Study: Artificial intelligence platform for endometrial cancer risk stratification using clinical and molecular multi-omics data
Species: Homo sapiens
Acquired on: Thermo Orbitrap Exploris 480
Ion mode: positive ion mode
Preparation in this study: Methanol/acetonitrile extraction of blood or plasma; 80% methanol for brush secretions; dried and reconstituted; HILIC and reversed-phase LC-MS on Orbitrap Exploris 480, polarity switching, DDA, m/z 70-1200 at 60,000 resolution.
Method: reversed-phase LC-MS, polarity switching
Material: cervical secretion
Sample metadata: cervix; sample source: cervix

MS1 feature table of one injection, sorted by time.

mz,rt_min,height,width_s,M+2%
722.509,9.05,2.9e6,11,-
964.714,9.05,2.3e6,3,-
765.578,9.05,2.1e6,12,-
116.143,9.05,2.0e6,77,-
794.587,9.05,1.8e6,13,-
268.264,9.05,1.4e6,5,-
391.342,9.06,2.7e6,3,-
793.594,9.06,1.9e6,28,-
452.314,9.06,1.2e6,3,-
563.069,9.07,4.9e6,5,-
836.589,9.07,4.0e6,3,-
642.515,9.07,2.4e6,3,-
920.687,9.07,2.2e6,3,-
724.527,9.07,1.6e6,17,-
341.305,9.08,2.9e6,3,-
685.436,9.08,2.2e6,8,-
83.086,9.08,2.1e6,3,-
548.394,9.08,1.6e6,5,-
95.086,9.09,4.8e6,3,-
163.148,9.09,3.5e6,3,-
156.138,9.09,3.4e6,3,-
177.164,9.09,3.0e6,4,-
121.101,9.09,2.6e6,4,-
114.091,9.09,2.4e6,4,-
191.180,9.09,2.3e6,3,-
167.143,9.09,2.1e6,3,-
181.159,9.09,2.1e6,3,-
70.570,9.09,2.0e6,3,-
195.174,9.09,1.8e6,3,-
876.663,9.09,1.8e6,5,-
100.076,9.09,1.8e6,5,-
111.081,9.09,1.7e6,3,-
209.190,9.09,1.6e6,3,-
117.139,9.09,1.6e6,34,-
97.065,9.09,1.5e6,4,-
144.175,9.09,1.2e6,37,-
223.206,9.09,1.2e6,3,-
495.266,9.09,8.9e5,9,-
675.444,9.09,8.2e5,5,-
119.120,9.09,8.0e5,4,-
135.117,9.11,4.1e6,3,-
170.154,9.11,4.0e6,4,-
81.070,9.11,4.0e6,4,-
607.391,9.11,3.8e6,6,-
149.133,9.11,3.1e6,4,-
264.269,9.11,2.7e6,3,-
142.123,9.11,2.7e6,3,-
109.101,9.11,2.6e6,4,-
240.269,9.11,2.5e6,3,-
128.107,9.11,2.2e6,4,-
751.561,9.11,1.9e6,10,-
97.101,9.11,1.8e6,3,-
123.117,9.11,1.8e6,4,-
107.086,9.11,1.7e6,3,-
304.262,9.11,1.6e6,4,-
598.489,9.11,1.6e6,4,-
205.195,9.11,1.4e6,3,-
91.054,9.11,1.3e6,5,-
545.435,9.11,1.3e6,3,-
944.724,9.11,1.2e6,5,-
125.096,9.11,1.2e6,4,-
818.607,9.11,1.1e6,19,-
93.070,9.11,1.1e6,3,-
793.064,9.12,2.2e6,4,-
551.328,9.12,1.7e6,7,-
73.718,9.12,1.2e6,7,-
132.144,9.12,1.0e6,12,-
749.560,9.13,3.6e6,5,-
764.574,9.13,3.6e6,11,-
832.635,9.13,3.3e6,3,-
618.428,9.13,2.8e6,3,-
533.717,9.13,2.3e6,3,-
375.172,9.13,1.5e6,3,-
504.324,9.13,1.2e6,3,-
587.391,9.13,1.1e6,5,-
723.512,9.13,9.0e5,10,-
330.246,9.14,4.5e6,10,-
750.558,9.14,3.3e6,9,-
721.531,9.14,2.7e6,3,-
431.235,9.14,2.3e6,5,-
519.042,9.14,2.1e6,3,-
588.418,9.14,1.3e6,4,-
83.060,9.14,1.2e6,5,-
662.465,9.14,7.7e5,8,-
270.279,9.15,4.9e6,5,-
260.238,9.15,2.3e6,3,-
603.403,9.15,2.0e6,3,-
554.462,9.15,2.0e6,3,-
451.389,9.15,1.3e6,3,-
610.184,9.15,1.3e6,11,-
132.131,9.15,9.2e5,5,-
788.611,9.16,3.7e6,5,-
482.405,9.16,7.7e5,7,-
368.425,9.16,6.7e5,9,-
236.242,9.16,5.5e5,12,-
796.585,9.17,2.8e6,17,-
308.295,9.17,1.3e6,3,-
727.997,9.17,1.1e6,3,-
717.007,9.17,1.1e6,3,-
132.145,9.17,1.0e6,9,-
80.614,9.17,7.6e5,3,-
543.366,9.17,5.9e5,4,-
298.256,9.18,6.2e5,4,-
433.379,9.18,5.8e5,3,-
744.584,9.19,3.9e6,3,-
508.376,9.19,1.9e6,4,-
574.402,9.19,1.4e6,6,-
694.994,9.19,1.4e6,3,-
78.168,9.19,8.4e5,3,-
706.487,9.19,7.4e5,3,-
510.437,9.19,7.2e5,3,-
294.243,9.20,9.3e5,13,-
143.154,9.20,5.4e5,11,-
228.196,9.22,5.2e6,3,-
474.313,9.22,1.5e6,3,-
856.581,9.22,8.8e5,16,-
75.722,9.22,8.3e5,3,-
673.482,9.22,7.6e5,3,-
92.845,9.22,5.0e5,15,-
700.557,9.23,3.9e6,3,-
650.969,9.23,1.5e6,3,-
683.972,9.23,1.2e6,3,-
661.959,9.23,1.0e6,3,-
387.267,9.23,9.1e5,3,-
614.483,9.23,6.3e5,13,-
87.177,9.24,2.9e6,21,-
339.289,9.24,2.7e6,10,-
101.120,9.24,2.2e6,53,-
678.471,9.24,1.6e6,3,-
87.288,9.24,1.4e6,11,-
842.637,9.24,1.1e6,17,-
92.734,9.24,1.1e6,15,-
746.605,9.24,5.7e5,15,-
118.086,9.24,5.4e5,6,-
73.332,9.24,5.0e5,3,-
284.295,9.25,5.1e6,3,-
628.955,9.25,1.2e6,3,-
263.237,9.25,7.0e5,7,-
639.946,9.26,1.2e6,4,-
510.392,9.27,5.0e6,5,-
270.280,9.27,4.7e6,3,-
656.531,9.27,3.1e6,3,-
536.407,9.27,1.5e6,4,-
607.443,9.27,1.1e6,3,-
665.557,9.27,8.2e5,11,-
313.274,9.27,6.3e5,5,-
456.404,9.28,2.0e6,4,-
118.117,9.28,8.9e5,11,-
308.295,9.28,8.9e5,7,-
488.310,9.28,6.3e5,3,-
667.573,9.28,5.7e5,21,-
618.434,9.28,5.4e5,3,-
113.107,9.28,5.3e5,57,-
492.345,9.29,2.2e6,4,-
355.070,9.29,1.4e6,3,-
521.420,9.29,1.3e6,4,-
371.101,9.29,1.1e6,3,-
334.311,9.29,1.1e6,5,-
672.526,9.29,7.8e5,5,-
716.552,9.29,7.6e5,5,-
784.491,9.29,6.3e5,7,-
482.422,9.29,5.9e5,3,-
612.505,9.30,3.3e6,3,-
1168.850,9.30,2.9e6,3,-
296.295,9.30,1.5e6,3,-
584.930,9.30,1.3e6,3,-
628.195,9.30,1.2e6,3,-
595.920,9.30,1.2e6,3,-
543.456,9.30,1.1e6,5,-
546.280,9.30,8.1e5,3,-
529.440,9.30,7.4e5,3,-
559.450,9.32,9.9e5,5,-
340.293,9.32,7.2e5,9,-
762.582,9.32,5.8e5,21,-
134.143,9.32,4.9e5,15,-
1124.825,9.33,4.1e6,3,16
468.345,9.33,2.7e6,3,-
562.916,9.33,1.4e6,3,-
628.500,9.33,1.2e6,4,-
573.466,9.33,9.3e5,4,-
506.288,9.33,5.7e5,4,-
296.258,9.33,5.6e5,17,-
562.423,9.34,1.5e6,3,-
518.360,9.34,9.4e5,3,-
387.268,9.34,8.5e5,3,-
652.562,9.34,5.5e5,4,-
576.498,9.34,5.2e5,7,-
494.359,9.34,5.1e5,5,-
1080.798,9.35,4.3e6,3,-
568.479,9.35,2.3e6,3,-
540.902,9.35,1.1e6,3,-
584.473,9.35,1.0e6,6,-
73.076,9.36,2.2e6,83,-
496.421,9.36,1.1e6,3,-
772.547,9.36,7.8e5,5,-
260.238,9.36,5.5e5,13,-
723.543,9.37,1.5e6,4,-
87.288,9.37,8.8e5,11,-
1036.771,9.38,3.7e6,4,29
475.297,9.38,2.1e6,4,-
